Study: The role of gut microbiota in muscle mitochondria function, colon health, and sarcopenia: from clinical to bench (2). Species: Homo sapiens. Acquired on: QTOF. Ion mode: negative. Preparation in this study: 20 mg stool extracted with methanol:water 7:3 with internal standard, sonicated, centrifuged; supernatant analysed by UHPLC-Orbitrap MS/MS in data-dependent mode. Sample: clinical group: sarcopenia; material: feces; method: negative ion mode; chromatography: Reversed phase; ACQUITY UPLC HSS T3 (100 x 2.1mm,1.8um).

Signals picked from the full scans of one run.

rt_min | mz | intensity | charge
1.19 | 287.077 | 3.1e3 | 1
1.19 | 245.013 | 1.7e3 | -
1.20 | 130.088 | 3.2e4 | 1
1.20 | 157.014 | 1.4e4 | 1
1.21 | 184.062 | 1.6e3 | -
1.23 | 77.055 | 7.7e3 | 1
1.24 | 121.045 | 4.2e4 | 1
1.24 | 102.028 | 3.2e3 | -
1.24 | 307.049 | 2.7e3 | 1
1.24 | 245.909 | 2.5e3 | -
1.24 | 247.906 | 1.7e3 | -
1.25 | 283.882 | 2.1e3 | -
1.25 | 281.885 | 2.1e3 | -
1.25 | 94.030 | 1.8e3 | -
1.26 | 117.020 | 6.9e3 | 1
1.29 | 267.073 | 3.3e3 | 1
1.30 | 227.067 | 2.6e3 | -
1.30 | 214.018 | 2.2e3 | -
1.30 | 245.067 | 1.6e3 | -
1.36 | 275.023 | 1.9e3 | -
1.41 | 160.842 | 4.7e3 | -
1.43 | 162.839 | 4.1e3 | -
1.44 | 251.078 | 9.0e3 | 1
1.44 | 125.036 | 2.8e3 | -
1.45 | 202.072 | 3.8e3 | 1
1.48 | 180.053 | 4.0e3 | 1
1.48 | 196.048 | 2.4e3 | -
1.49 | 266.089 | 1.4e3 | -
1.54 | 215.886 | 2.3e3 | -
1.54 | 217.884 | 1.4e3 | -
1.56 | 159.066 | 2.2e4 | 1
1.56 | 208.062 | 4.6e3 | 1
1.56 | 189.040 | 2.5e3 | 1
1.57 | 267.073 | 2.2e3 | -
1.68 | 143.865 | 2.4e3 | -
1.71 | 141.868 | 3.5e3 | -
1.71 | 181.054 | 1.8e3 | -
1.72 | 289.092 | 1.5e3 | -
1.72 | 131.035 | 1.5e3 | -
1.81 | 164.072 | 3.3e4 | 1
1.81 | 147.045 | 1.8e3 | -
1.86 | 175.061 | 1.4e3 | -
1.86 | 277.059 | 3.2e3 | -
1.86 | 215.056 | 1.4e3 | -
1.87 | 241.083 | 6.1e3 | -
1.87 | 365.946 | 1.5e3 | -
1.87 | 403.920 | 1.4e3 | -
1.88 | 173.082 | 1.6e3 | -
1.91 | 240.051 | 3.8e3 | -
1.91 | 124.041 | 1.7e3 | -
1.91 | 361.114 | 1.9e3 | -
2.02 | 144.045 | 2.5e3 | 1
2.03 | 131.035 | 4.5e3 | -
2.03 | 158.082 | 3.1e3 | -
2.03 | 87.045 | 2.9e3 | -
2.05 | 342.968 | 1.9e3 | -
2.06 | 218.103 | 2.4e4 | 1
2.06 | 146.083 | 1.6e3 | -
2.06 | 378.943 | 1.6e3 | -
2.06 | 306.991 | 1.6e3 | -
2.14 | 203.056 | 1.5e3 | -
2.16 | 211.083 | 1.5e3 | -
2.18 | 229.155 | 1.6e3 | -
2.19 | 216.088 | 2.8e3 | -
2.19 | 450.198 | 1.4e3 | -
2.20 | 189.077 | 2.2e3 | -
2.24 | 142.033 | 1.5e3 | -
2.26 | 159.033 | 1.5e3 | -
2.27 | 160.041 | 3.1e4 | 1
2.27 | 206.046 | 2.1e4 | 1
2.27 | 178.051 | 4.4e3 | 1
2.27 | 162.056 | 3.8e3 | -
2.30 | 545.127 | 1.6e3 | -
2.30 | 254.067 | 4.2e3 | 1
2.31 | 184.062 | 1.9e3 | -
2.31 | 397.150 | 1.4e3 | -
2.32 | 195.053 | 3.1e5 | 1
2.32 | 391.112 | 2.0e4 | 1
2.32 | 180.029 | 1.3e4 | 1
2.32 | 211.047 | 9.1e3 | 1
2.33 | 137.024 | 2.7e3 | -
2.36 | 208.114 | 4.4e3 | 1
2.36 | 123.045 | 2.6e3 | -
2.38 | 203.083 | 3.7e3 | -
2.40 | 129.056 | 1.8e3 | -
2.40 | 145.051 | 6.6e3 | 1
2.41 | 131.072 | 9.0e4 | 1
2.41 | 85.066 | 3.1e3 | -
2.41 | 255.936 | 2.1e3 | -
2.42 | 255.051 | 1.6e3 | -
2.43 | 198.033 | 2.9e3 | -
2.50 | 179.057 | 1.8e3 | -
2.50 | 424.109 | 1.7e3 | 1
2.52 | 143.071 | 4.7e3 | 1
2.52 | 145.051 | 3.6e3 | -
2.52 | 101.061 | 1.4e3 | -
2.53 | 144.045 | 2.1e3 | -
2.60 | 281.114 | 7.7e3 | 1
2.60 | 195.069 | 3.2e3 | -
2.60 | 324.023 | 2.1e3 | -
2.60 | 209.068 | 3.7e3 | -
2.66 | 267.091 | 1.9e3 | -
2.70 | 157.087 | 9.7e3 | 1
2.70 | 325.007 | 1.6e3 | -
2.72 | 295.130 | 3.2e4 | 1
2.72 | 331.106 | 1.9e3 | -
2.79 | 137.061 | 4.7e4 | 1
2.79 | 181.051 | 3.4e4 | 1
2.79 | 341.892 | 5.2e3 | 1
2.79 | 363.108 | 4.3e3 | 1
2.79 | 226.035 | 2.1e3 | -
2.79 | 95.050 | 1.9e3 | -
2.81 | 194.046 | 2.3e3 | -
2.82 | 223.064 | 1.5e3 | -
2.83 | 145.051 | 1.6e3 | -
2.85 | 138.056 | 1.8e3 | -
2.89 | 345.148 | 3.4e3 | 1
2.92 | 234.080 | 1.4e3 | -
3.04 | 183.083 | 6.6e4 | 1
3.04 | 139.092 | 5.4e3 | 1
3.04 | 343.923 | 3.2e3 | 1
3.04 | 182.076 | 1.7e3 | -
3.04 | 230.102 | 2.3e3 | -
3.07 | 159.066 | 3.7e4 | 1
3.07 | 115.077 | 4.4e3 | -
3.07 | 97.066 | 3.6e3 | -
3.07 | 437.108 | 1.4e3 | 1
3.08 | 229.098 | 1.4e4 | -
3.09 | 87.046 | 2.4e4 | 1
3.11 | 421.113 | 2.3e3 | 1
3.12 | 151.040 | 1.6e3 | -
3.13 | 477.102 | 1.7e3 | -
3.14 | 475.087 | 3.2e3 | 1
3.14 | 343.103 | 2.0e3 | -
3.17 | 411.106 | 1.5e3 | -
3.19 | 529.155 | 2.1e3 | 1
3.19 | 311.116 | 6.3e3 | 1
3.21 | 287.104 | 1.7e3 | 1
3.24 | 281.106 | 4.0e3 | 1
3.24 | 285.171 | 6.8e3 | 1
3.25 | 121.066 | 2.0e3 | -
3.25 | 251.056 | 1.5e3 | -
3.29 | 381.192 | 1.8e4 | 1
3.29 | 335.077 | 5.8e3 | 1
3.30 | 349.092 | 5.5e3 | 1
3.33 | 297.097 | 2.3e3 | -
3.34 | 159.066 | 1.8e3 | -
3.35 | 225.076 | 7.1e3 | 1
3.36 | 107.051 | 3.9e3 | -
3.37 | 299.113 | 6.4e3 | 1
3.37 | 377.134 | 2.5e3 | 1
3.38 | 223.061 | 1.6e3 | -
3.39 | 239.096 | 7.0e3 | 1
3.39 | 299.149 | 3.2e3 | 1
3.39 | 362.145 | 1.7e3 | 1
3.41 | 91.040 | 2.3e3 | -
3.41 | 238.072 | 1.7e3 | -
3.43 | 287.092 | 2.8e3 | 1
3.44 | 331.118 | 4.7e3 | 1
3.45 | 209.086 | 5.8e3 | -
3.45 | 343.103 | 1.5e3 | -
3.46 | 287.186 | 2.5e3 | 1
3.48 | 299.113 | 2.4e3 | -
3.48 | 247.118 | 2.1e3 | -
3.52 | 327.108 | 1.4e3 | -
3.53 | 243.124 | 2.7e4 | 1
3.53 | 190.051 | 2.2e4 | 1
3.53 | 146.062 | 1.1e4 | 1
3.54 | 383.134 | 2.1e3 | 1
3.54 | 239.095 | 2.0e3 | -
3.54 | 209.046 | 1.6e3 | -
3.56 | 309.099 | 5.3e3 | 1
3.56 | 229.144 | 2.1e3 | -
3.58 | 159.066 | 7.1e4 | 1
3.58 | 115.077 | 1.7e4 | 1
3.58 | 135.046 | 1.4e4 | 1
3.58 | 319.907 | 1.9e3 | -
3.58 | 321.904 | 1.7e3 | -
3.58 | 141.056 | 1.7e3 | -
3.58 | 283.930 | 1.7e3 | -
3.58 | 285.928 | 1.5e3 | -
3.59 | 285.171 | 5.8e3 | 1
3.59 | 329.123 | 1.6e3 | -
3.61 | 217.108 | 2.5e3 | -
3.63 | 361.139 | 1.7e3 | -
3.66 | 243.124 | 2.9e3 | 1
3.66 | 323.161 | 2.6e3 | 1
3.67 | 145.087 | 2.1e3 | -
3.70 | 241.108 | 1.3e4 | 1
3.70 | 227.129 | 2.5e3 | -
3.70 | 347.113 | 1.4e3 | -
3.70 | 181.087 | 1.4e3 | -
3.71 | 184.098 | 1.7e3 | -
3.72 | 502.119 | 1.8e3 | 1
3.73 | 159.066 | 1.5e3 | -
3.73 | 337.140 | 4.1e3 | 1
3.74 | 355.104 | 3.8e3 | 1
3.75 | 293.106 | 1.5e3 | -
3.76 | 296.114 | 4.7e3 | 1
3.77 | 173.082 | 1.6e4 | 1
3.77 | 111.082 | 2.1e3 | -
3.78 | 295.122 | 5.5e3 | -
3.78 | 461.108 | 1.4e3 | 1
3.82 | 219.845 | 4.3e3 | 1
3.83 | 255.822 | 2.5e3 | -
3.85 | 283.155 | 2.5e3 | -
3.86 | 221.843 | 2.7e3 | -
3.87 | 361.222 | 4.2e3 | 1
3.90 | 615.280 | 3.0e3 | 1
3.91 | 285.170 | 2.1e3 | -
3.92 | 167.035 | 1.7e3 | -
3.93 | 402.155 | 2.2e4 | 1
3.93 | 465.150 | 5.5e3 | 1
3.93 | 438.132 | 2.9e3 | 1
3.94 | 165.056 | 4.5e3 | 1
3.94 | 500.122 | 1.4e3 | 1
3.96 | 241.118 | 1.5e3 | -
3.97 | 415.201 | 3.0e3 | 1
3.97 | 257.819 | 2.5e3 | -
3.99 | 323.161 | 6.0e3 | 1
4.00 | 98.067 | 8.3e4 | 1
4.00 | 156.072 | 4.3e4 | 1
4.00 | 112.082 | 5.4e3 | 1
4.00 | 155.065 | 1.6e3 | -
4.00 | 359.137 | 1.5e3 | -
4.01 | 97.060 | 2.7e3 | -
4.02 | 546.187 | 1.8e3 | 1
4.02 | 392.098 | 3.9e3 | 1
4.02 | 329.102 | 3.1e3 | 1
4.02 | 271.155 | 2.5e3 | -
4.07 | 116.050 | 1.9e3 | -
4.07 | 204.067 | 1.3e5 | 1
4.07 | 220.061 | 9.7e3 | 1
4.07 | 158.061 | 9.0e3 | 1
4.07 | 351.155 | 6.3e3 | 1
4.07 | 144.045 | 4.6e3 | 1
4.07 | 328.931 | 3.1e3 | 1
4.07 | 128.051 | 2.2e3 | 1
4.07 | 409.140 | 2.1e3 | 1
4.07 | 130.066 | 1.8e3 | -
4.07 | 186.056 | 1.6e3 | -
4.07 | 407.124 | 1.4e3 | 1
4.08 | 125.874 | 1.8e3 | -
4.08 | 249.051 | 1.4e3 | -
4.09 | 193.050 | 6.2e3 | 1
4.12 | 101.061 | 6.3e4 | 1
4.12 | 486.124 | 1.6e3 | 1
4.15 | 266.103 | 4.3e3 | 1
4.16 | 327.087 | 1.3e4 | 1
4.16 | 319.082 | 1.1e4 | 1
4.17 | 502.119 | 2.1e4 | 1
4.17 | 439.124 | 5.0e3 | 1
4.17 | 475.100 | 2.1e3 | 1
4.17 | 402.154 | 1.4e3 | 1
4.23 | 219.845 | 4.2e3 | -
4.24 | 257.819 | 3.0e3 | -
4.25 | 221.843 | 2.5e3 | -
4.26 | 223.101 | 3.4e3 | 1
4.26 | 307.166 | 2.2e3 | -
4.27 | 101.061 | 7.8e4 | 1
4.27 | 378.118 | 3.0e3 | 1
4.28 | 315.124 | 2.3e4 | 1
4.28 | 165.041 | 3.0e3 | -
4.30 | 222.113 | 1.8e3 | -
4.31 | 243.030 | 2.3e3 | 1
4.32 | 635.307 | 6.6e3 | 1
4.33 | 165.072 | 1.4e4 | 1
4.33 | 121.082 | 1.3e4 | 1
4.37 | 307.166 | 2.1e3 | 1
4.41 | 235.000 | 2.2e4 | 1
4.41 | 278.990 | 1.4e4 | 1
4.41 | 245.139 | 7.9e3 | 1
4.41 | 174.997 | 3.9e3 | 1
4.41 | 273.170 | 3.1e3 | 1
4.41 | 343.212 | 2.2e3 | -
4.41 | 150.002 | 1.5e3 | -
4.42 | 187.098 | 5.6e4 | 1
4.42 | 125.097 | 4.4e3 | 1
4.42 | 311.962 | 1.5e3 | -
4.43 | 295.155 | 4.9e3 | 1
4.44 | 261.161 | 5.9e3 | 1
4.44 | 305.151 | 3.0e3 | 1
4.44 | 373.153 | 1.5e3 | -
4.45 | 487.237 | 1.7e5 | 1
4.45 | 329.103 | 8.9e3 | 1
4.45 | 337.176 | 6.3e3 | 1
4.45 | 285.113 | 5.3e3 | 1
4.45 | 241.123 | 2.6e3 | 1
4.45 | 392.098 | 1.9e3 | -
4.45 | 817.345 | 1.6e3 | 1
4.46 | 482.286 | 1.8e3 | 1
4.46 | 414.187 | 1.5e3 | 1
4.46 | 428.167 | 2.2e3 | 1
4.46 | 367.212 | 1.8e3 | 1
4.47 | 365.171 | 1.2e4 | 1
4.48 | 235.139 | 4.1e3 | 1
4.50 | 245.139 | 2.1e3 | -
4.51 | 312.145 | 4.2e3 | 1
4.52 | 261.161 | 4.5e3 | 1
4.52 | 337.176 | 3.8e3 | -
4.52 | 305.150 | 2.6e3 | 1
4.54 | 486.237 | 3.5e3 | -
4.56 | 199.805 | 2.8e3 | -
4.56 | 235.064 | 1.6e3 | -
4.57 | 485.220 | 3.5e3 | -
4.57 | 255.822 | 2.8e3 | -
4.59 | 197.808 | 5.1e3 | -
4.59 | 159.102 | 3.5e3 | -
4.60 | 321.181 | 1.1e4 | 1
4.60 | 329.102 | 6.4e3 | 1
4.61 | 91.056 | 1.4e5 | 1
4.61 | 457.233 | 5.2e3 | 1
4.61 | 357.158 | 4.6e3 | 1
4.61 | 135.046 | 3.6e3 | -
4.61 | 384.177 | 3.6e3 | 1
4.61 | 293.079 | 2.6e3 | -
4.61 | 293.139 | 2.1e3 | -
4.61 | 220.023 | 1.4e3 | -
4.61 | 195.811 | 4.9e3 | -
4.61 | 317.150 | 4.3e3 | 1
4.61 | 259.182 | 1.5e3 | -
4.63 | 245.139 | 1.5e3 | -
4.63 | 349.176 | 1.4e3 | -
4.64 | 345.227 | 2.0e3 | 1
4.65 | 386.161 | 2.4e4 | 1
4.65 | 449.156 | 7.2e3 | 1
4.66 | 422.136 | 2.5e3 | 1
4.68 | 389.124 | 1.0e4 | 1
4.69 | 431.144 | 1.6e3 | 1
4.70 | 297.097 | 2.1e3 | -
4.70 | 980.499 | 1.9e3 | 1
4.71 | 549.343 | 2.8e3 | -
4.72 | 593.335 | 3.6e5 | 1
4.72 | 656.330 | 8.5e4 | 1
4.72 | 591.318 | 1.2e4 | 1
4.72 | 691.301 | 1.0e4 | 1
4.72 | 629.309 | 5.9e3 | 1
4.72 | 283.118 | 3.4e3 | 1
4.73 | 243.124 | 1.8e4 | 1
4.73 | 654.312 | 2.0e3 | 1
4.74 | 257.130 | 1.4e3 | -
4.75 | 317.150 | 1.9e3 | -
4.75 | 453.296 | 1.5e3 | 1
4.76 | 686.338 | 1.5e3 | 1
4.77 | 623.343 | 6.1e3 | 1
4.80 | 61.989 | 6.8e3 | -
4.81 | 319.166 | 4.1e4 | 1
4.81 | 382.161 | 9.9e3 | 1
4.81 | 913.504 | 2.2e3 | 1
4.81 | 384.176 | 2.1e3 | -
4.81 | 355.143 | 1.5e3 | -
4.81 | 259.181 | 2.6e3 | 1
4.83 | 500.239 | 1.7e3 | 1
4.89 | 376.103 | 1.2e4 | 1
4.89 | 313.108 | 5.8e3 | 1
4.89 | 349.084 | 2.1e3 | 1
4.91 | 470.228 | 3.3e3 | 1
4.96 | 407.279 | 3.3e3 | 1
4.96 | 391.178 | 1.4e3 | 1
4.97 | 385.169 | 8.3e3 | 1
4.98 | 201.113 | 1.7e4 | 1
4.98 | 379.187 | 2.7e3 | 1
5.00 | 237.116 | 1.9e3 | -
5.01 | 227.035 | 2.4e4 | 1
5.01 | 387.876 | 2.4e3 | 1
5.01 | 255.066 | 1.8e3 | -
5.03 | 412.140 | 1.6e3 | -
5.07 | 193.087 | 3.8e4 | 1
5.07 | 353.928 | 1.4e3 | -
5.12 | 376.103 | 4.4e3 | 1
5.12 | 313.108 | 3.8e3 | 1
5.15 | 486.125 | 4.8e4 | 1
5.15 | 305.081 | 2.4e4 | 1
5.15 | 423.129 | 6.0e3 | 1
5.15 | 459.105 | 4.2e3 | 1
5.15 | 537.121 | 2.0e3 | 1
5.15 | 367.139 | 1.5e3 | 1
5.15 | 162.839 | 3.8e3 | -
5.20 | 213.092 | 4.6e3 | 1
5.20 | 141.868 | 1.4e3 | -
5.32 | 115.077 | 1.5e5 | 1
5.32 | 393.195 | 3.4e4 | 1
5.32 | 409.189 | 1.2e4 | 1
5.32 | 160.842 | 4.3e3 | -
5.32 | 273.066 | 1.6e3 | -
5.32 | 197.079 | 1.4e3 | -
5.35 | 149.061 | 1.5e5 | 1
5.35 | 257.819 | 3.4e3 | -
5.35 | 173.118 | 5.2e3 | 1
5.36 | 171.103 | 1.9e3 | -
5.38 | 273.076 | 5.3e3 | 1
5.43 | 595.264 | 3.1e3 | 1
5.43 | 407.279 | 2.3e3 | -
5.48 | 379.212 | 2.5e3 | 1
5.49 | 405.263 | 2.9e3 | 1
5.50 | 285.113 | 3.6e3 | 1
5.50 | 607.311 | 1.7e3 | 1
5.51 | 407.279 | 2.7e3 | 1
5.52 | 305.187 | 3.1e4 | 1
5.52 | 61.989 | 8.8e3 | -
